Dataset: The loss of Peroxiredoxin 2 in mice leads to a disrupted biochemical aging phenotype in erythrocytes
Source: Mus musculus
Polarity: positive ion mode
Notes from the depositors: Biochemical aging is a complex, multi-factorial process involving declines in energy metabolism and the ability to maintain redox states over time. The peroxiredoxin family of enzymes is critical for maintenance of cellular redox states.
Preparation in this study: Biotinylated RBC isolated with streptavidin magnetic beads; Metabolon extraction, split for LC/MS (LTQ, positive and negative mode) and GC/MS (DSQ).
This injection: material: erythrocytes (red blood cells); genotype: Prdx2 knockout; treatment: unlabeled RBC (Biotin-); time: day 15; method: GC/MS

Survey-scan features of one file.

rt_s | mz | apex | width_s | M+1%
1022 | 356.9 | 6.3e4 | 3 | -
1022 | 279.4 | 8.8e4 | 7 | -
1022 | 95.2 | 8.4e4 | 4 | -
1022 | 429.9 | 6.8e4 | 2 | -
1023 | 415.1 | 1.2e5 | 8 | 23
1023 | 165.0 | 6.4e4 | 3 | -
1023 | 328.1 | 7.0e4 | 6 | -
1023 | 340.0 | 8.7e4 | 2 | -
1024 | 295.1 | 7.6e4 | 2 | -
1024 | 278.9 | 6.6e4 | 4 | -
1024 | 161.2 | 6.6e4 | 3 | -
1024 | 72.3 | 2.1e5 | 4 | -
1024 | 197.2 | 8.8e4 | 9 | -
1024 | 269.1 | 7.8e4 | 2 | -
1024 | 132.4 | 1.0e5 | 1 | -
1024 | 313.1 | 8.5e4 | 1 | -
1024 | 401.1 | 8.2e4 | 1 | -
1024 | 415.4 | 6.7e4 | 3 | -
1024 | 399.1 | 6.7e4 | 1 | -
1024 | 178.1 | 6.4e4 | 2 | -
1025 | 280.2 | 1.3e5 | 2 | -
1025 | 119.1 | 9.3e4 | 6 | -
1025 | 118.3 | 8.7e4 | 1 | -
1025 | 324.6 | 1.3e5 | 1 | -
1025 | 339.1 | 6.5e4 | 2 | -
1025 | 135.1 | 1.4e5 | 4 | -
1025 | 163.1 | 8.8e4 | 4 | -
1026 | 206.2 | 2.8e5 | 2 | -
1026 | 190.7 | 1.9e5 | 3 | -
1026 | 205.4 | 1.4e5 | 2 | -
1026 | 210.1 | 7.9e4 | 2 | -
1026 | 71.7 | 1.2e5 | 2 | -
1026 | 431.2 | 6.5e4 | 2 | 35
1026 | 194.2 | 9.6e4 | 2 | -
1027 | 429.1 | 2.0e5 | 9 | -
1027 | 340.4 | 1.6e5 | 3 | -
1027 | 77.1 | 7.7e4 | 4 | -
1027 | 324.7 | 1.4e5 | 3 | -
1027 | 179.1 | 8.8e4 | 1 | -
1027 | 103.1 | 6.8e4 | 1 | -
1027 | 80.8 | 8.5e4 | 2 | -
1027 | 71.3 | 7.7e4 | 3 | -
1027 | 135.3 | 7.2e4 | 2 | -
1027 | 255.0 | 7.0e4 | 2 | -
1028 | 132.3 | 7.2e4 | 4 | -
1028 | 149.1 | 1.1e5 | 2 | -
1028 | 134.1 | 7.6e4 | 2 | -
1028 | 55.1 | 7.3e4 | 7 | -
1028 | 131.0 | 6.7e4 | 3 | -
1028 | 252.9 | 8.0e4 | 2 | -
1028 | 96.5 | 1.6e5 | 2 | -
1028 | 197.1 | 8.7e4 | 2 | -
1028 | 266.3 | 6.5e4 | 2 | -
1029 | 190.2 | 8.3e4 | 4 | -
1029 | 284.2 | 6.7e4 | 3 | -
1029 | 223.1 | 7.7e4 | 1 | -
1029 | 389.2 | 6.9e4 | 2 | -
1029 | 145.9 | 8.0e4 | 2 | -
1029 | 121.2 | 6.9e4 | 2 | -
1030 | 431.2 | 6.5e4 | 4 | -
1030 | 59.1 | 9.5e4 | 7 | -
1030 | 416.4 | 6.4e4 | 2 | -
1030 | 194.2 | 8.6e4 | 3 | -
1030 | 357.1 | 7.8e4 | 1 | 30
1030 | 196.9 | 8.6e4 | 3 | 24
1030 | 266.0 | 7.3e4 | 4 | -
1031 | 163.0 | 9.7e4 | 2 | -
1031 | 340.0 | 9.0e4 | 2 | -
1031 | 355.6 | 7.7e4 | 1 | -
1031 | 249.2 | 9.0e4 | 4 | -
1031 | 326.1 | 8.7e4 | 8 | -
1031 | 119.0 | 1.0e5 | 6 | -
1031 | 177.1 | 9.0e4 | 2 | -
1032 | 197.2 | 8.0e4 | 1 | -
1032 | 279.7 | 7.4e4 | 2 | -
1032 | 204.4 | 1.0e5 | 1 | -
1032 | 401.1 | 8.2e4 | 4 | -
1032 | 176.7 | 8.9e4 | 2 | -
1032 | 328.0 | 7.1e4 | 1 | -
1033 | 323.1 | 6.8e4 | 1 | -
1033 | 428.8 | 1.2e5 | 4 | -
1033 | 119.3 | 7.8e4 | 2 | -
1033 | 268.1 | 6.5e4 | 2 | -
1034 | 267.2 | 1.5e5 | 2 | -
1034 | 96.9 | 8.0e4 | 2 | -
1034 | 354.8 | 9.5e4 | 3 | -
1034 | 148.1 | 1.2e5 | 2 | -
1034 | 192.1 | 1.1e5 | 5 | -
1034 | 340.3 | 8.4e4 | 2 | -
1034 | 103.0 | 6.3e4 | 3 | -
1035 | 414.6 | 7.5e4 | 2 | -
1035 | 339.6 | 6.9e4 | 2 | -
1035 | 279.4 | 1.2e5 | 2 | -
1035 | 253.2 | 8.9e4 | 1 | -
1035 | 329.0 | 7.3e4 | 4 | -
1035 | 190.2 | 7.1e4 | 1 | -
1036 | 75.1 | 2.2e5 | 15 | -
1036 | 146.2 | 9.2e4 | 4 | -
1036 | 239.1 | 8.6e4 | 4 | -
1036 | 344.1 | 8.2e4 | 1 | -
1036 | 129.2 | 7.8e4 | 3 | -
1036 | 416.2 | 7.0e4 | 4 | -
1036 | 91.1 | 6.3e4 | 4 | -
1036 | 284.1 | 6.9e4 | 2 | -
1037 | 119.3 | 7.5e4 | 1 | -
1037 | 356.1 | 1.0e5 | 2 | -
1037 | 222.2 | 7.1e4 | 3 | -
1037 | 203.5 | 6.4e4 | 4 | -
1038 | 197.2 | 8.7e4 | 3 | -
1038 | 268.3 | 8.6e4 | 2 | -
1038 | 89.1 | 7.9e4 | 1 | -
1038 | 115.1 | 8.7e4 | 1 | -
1038 | 163.1 | 8.3e4 | 3 | -
1038 | 430.2 | 7.0e4 | 4 | -
1039 | 97.0 | 8.5e4 | 1 | -
1039 | 211.1 | 6.4e4 | 1 | -
1039 | 280.5 | 1.5e5 | 4 | -
1039 | 338.8 | 7.2e4 | 2 | -
1039 | 325.1 | 1.8e5 | 12 | -
1039 | 415.0 | 1.1e5 | 3 | -
1039 | 195.3 | 7.3e4 | 1 | -
1040 | 220.1 | 7.3e4 | 2 | -
1040 | 165.0 | 7.1e4 | 2 | -
1040 | 132.1 | 6.8e4 | 6 | -
1040 | 72.1 | 1.2e5 | 4 | -
1040 | 69.1 | 7.7e4 | 2 | -
1040 | 162.7 | 6.4e4 | 1 | -
1040 | 284.1 | 7.5e4 | 3 | -
1040 | 429.5 | 6.9e4 | 2 | -
1041 | 134.6 | 7.3e4 | 2 | -
1041 | 71.1 | 6.7e4 | 2 | -
1041 | 326.1 | 7.0e4 | 3 | -
1041 | 220.7 | 8.6e4 | 3 | -
1041 | 222.1 | 7.3e4 | 3 | -
1042 | 430.0 | 1.1e5 | 2 | -
1042 | 204.7 | 1.4e5 | 2 | -
1042 | 356.2 | 8.7e4 | 9 | -
1042 | 354.4 | 7.4e4 | 2 | -
1042 | 59.1 | 1.2e5 | 6 | -
1042 | 179.1 | 1.0e5 | 1 | -
1042 | 203.0 | 6.4e4 | 2 | -
1042 | 192.8 | 1.0e5 | 1 | -
1042 | 131.0 | 7.4e4 | 5 | -
1043 | 280.1 | 1.1e5 | 3 | -
1043 | 324.5 | 7.9e4 | 1 | -
1043 | 416.0 | 7.6e4 | 2 | 37
1043 | 415.2 | 8.7e4 | 3 | -
1043 | 149.1 | 1.5e5 | 3 | -
1043 | 266.2 | 8.0e4 | 8 | -
1043 | 96.9 | 6.4e4 | 2 | -
1044 | 132.4 | 9.2e4 | 3 | -
1044 | 220.2 | 7.4e4 | 2 | -
1044 | 340.2 | 1.5e5 | 2 | -
1045 | 129.1 | 1.1e5 | 3 | -
1045 | 132.0 | 7.9e4 | 2 | -
1045 | 310.2 | 7.0e4 | 2 | -
1045 | 205.1 | 2.0e5 | 3 | -
1045 | 55.1 | 1.2e5 | 2 | -
1045 | 339.5 | 6.7e4 | 2 | -
1045 | 197.1 | 1.2e5 | 2 | -
1045 | 249.0 | 1.1e5 | 4 | -
1045 | 268.1 | 1.0e5 | 2 | -
1045 | 315.2 | 6.5e4 | 4 | -
1045 | 280.6 | 2.8e5 | 3 | -
1045 | 131.0 | 9.0e4 | 1 | -
1045 | 223.1 | 6.7e4 | 1 | -
1046 | 265.1 | 1.7e5 | 8 | -
1046 | 176.2 | 7.3e4 | 5 | -
1046 | 165.1 | 7.2e4 | 4 | -
1046 | 77.1 | 7.1e4 | 3 | -
1046 | 414.9 | 8.7e4 | 2 | -
1047 | 103.1 | 8.7e4 | 2 | -
1047 | 339.2 | 6.7e4 | 2 | -
1047 | 146.0 | 8.4e4 | 2 | -
1047 | 284.0 | 7.3e4 | 1 | -
1047 | 339.8 | 6.5e4 | 5 | -
1047 | 399.1 | 8.7e4 | 1 | -
1047 | 69.1 | 9.7e4 | 1 | -
1047 | 279.5 | 8.4e4 | 4 | -
1047 | 278.8 | 7.1e4 | 2 | -
1047 | 357.2 | 6.4e4 | 3 | -
1048 | 177.0 | 1.2e5 | 2 | -
1048 | 115.0 | 7.6e4 | 3 | -
1048 | 190.4 | 1.2e5 | 2 | -
1048 | 57.1 | 9.1e4 | 2 | -
1049 | 428.7 | 1.2e5 | 3 | -
1049 | 161.0 | 7.6e4 | 2 | -
1049 | 326.0 | 1.6e5 | 3 | -
1049 | 248.8 | 9.2e4 | 2 | -
1049 | 95.4 | 8.4e4 | 2 | -
1049 | 267.9 | 8.2e4 | 4 | -
1049 | 267.1 | 2.4e5 | 2 | -
1050 | 280.3 | 2.0e5 | 1 | -
1050 | 265.1 | 1.4e5 | 7 | -
1050 | 414.9 | 1.2e5 | 2 | 32
1050 | 295.0 | 8.9e4 | 1 | -
1050 | 430.2 | 8.5e4 | 2 | -
1050 | 163.0 | 7.0e4 | 2 | -
1050 | 401.3 | 7.2e4 | 2 | -
1050 | 146.5 | 2.1e5 | 2 | -
